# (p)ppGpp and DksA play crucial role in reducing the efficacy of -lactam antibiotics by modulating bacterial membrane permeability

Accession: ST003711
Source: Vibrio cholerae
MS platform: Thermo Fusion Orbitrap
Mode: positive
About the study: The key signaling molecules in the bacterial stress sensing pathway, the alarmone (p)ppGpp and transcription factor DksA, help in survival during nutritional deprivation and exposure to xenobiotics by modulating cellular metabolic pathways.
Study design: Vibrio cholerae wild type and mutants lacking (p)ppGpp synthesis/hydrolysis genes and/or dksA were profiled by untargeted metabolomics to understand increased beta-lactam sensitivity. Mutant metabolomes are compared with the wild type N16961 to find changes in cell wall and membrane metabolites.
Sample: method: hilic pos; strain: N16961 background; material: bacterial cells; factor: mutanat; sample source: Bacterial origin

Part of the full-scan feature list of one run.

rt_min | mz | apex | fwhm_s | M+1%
2.90 | 485.9081 | 3.3e4 | 9 | -
2.90 | 320.1454 | 3.0e4 | 9 | -
2.90 | 575.8146 | 2.9e4 | 9 | -
2.90 | 411.9756 | 2.3e4 | 9 | -
2.90 | 452.9712 | 2.3e4 | 9 | -
2.90 | 573.8175 | 2.2e4 | 11 | -
2.90 | 649.7474 | 1.6e4 | 9 | -
2.90 | 503.8795 | 1.6e4 | 9 | -
2.90 | 561.8377 | 1.4e4 | 7 | -
2.90 | 577.8120 | 1.4e4 | 9 | -
2.90 | 526.9037 | 1.3e4 | 9 | -
2.90 | 320.0720 | 1.3e4 | 5 | -
2.90 | 429.9476 | 1.2e4 | 7 | -
2.90 | 709.7030 | 1.2e4 | 9 | -
2.90 | 635.7701 | 1.1e4 | 9 | -
2.90 | 647.7498 | 1.1e4 | 7 | -
2.90 | 651.7446 | 1.0e4 | 9 | -
2.90 | 631.7760 | 9.7e3 | 9 | -
2.90 | 284.0530 | 9.7e3 | 7 | -
2.90 | 436.9974 | 9.5e3 | 7 | -
2.90 | 467.9369 | 8.8e3 | 9 | -
2.90 | 141.1638 | 7.4e3 | 96 | -
2.90 | 81.0448 | 6.4e3 | 79 | -
2.90 | 785.6328 | 5.1e3 | 7 | -
2.93 | 162.0584 | 4.1e4 | 9 | -
2.93 | 328.2231 | 2.9e4 | 21 | -
2.93 | 294.1448 | 1.6e4 | 18 | -
2.93 | 413.3375 | 1.2e4 | 11 | -
2.93 | 836.6458 | 6.1e3 | 12 | -
2.93 | 822.6696 | 5.7e3 | 12 | -
2.96 | 226.0823 | 5.5e4 | 7 | -
2.96 | 359.2293 | 5.3e4 | 16 | 23
2.96 | 126.0663 | 2.8e4 | 18 | -
2.96 | 298.1147 | 2.2e4 | 21 | -
2.96 | 367.3108 | 2.1e4 | 7 | -
2.96 | 415.1015 | 1.5e4 | 23 | -
2.96 | 385.3426 | 1.4e4 | 11 | -
2.96 | 630.3825 | 1.4e4 | 7 | -
2.96 | 189.0733 | 1.3e4 | 16 | -
2.96 | 318.1912 | 1.2e4 | 37 | -
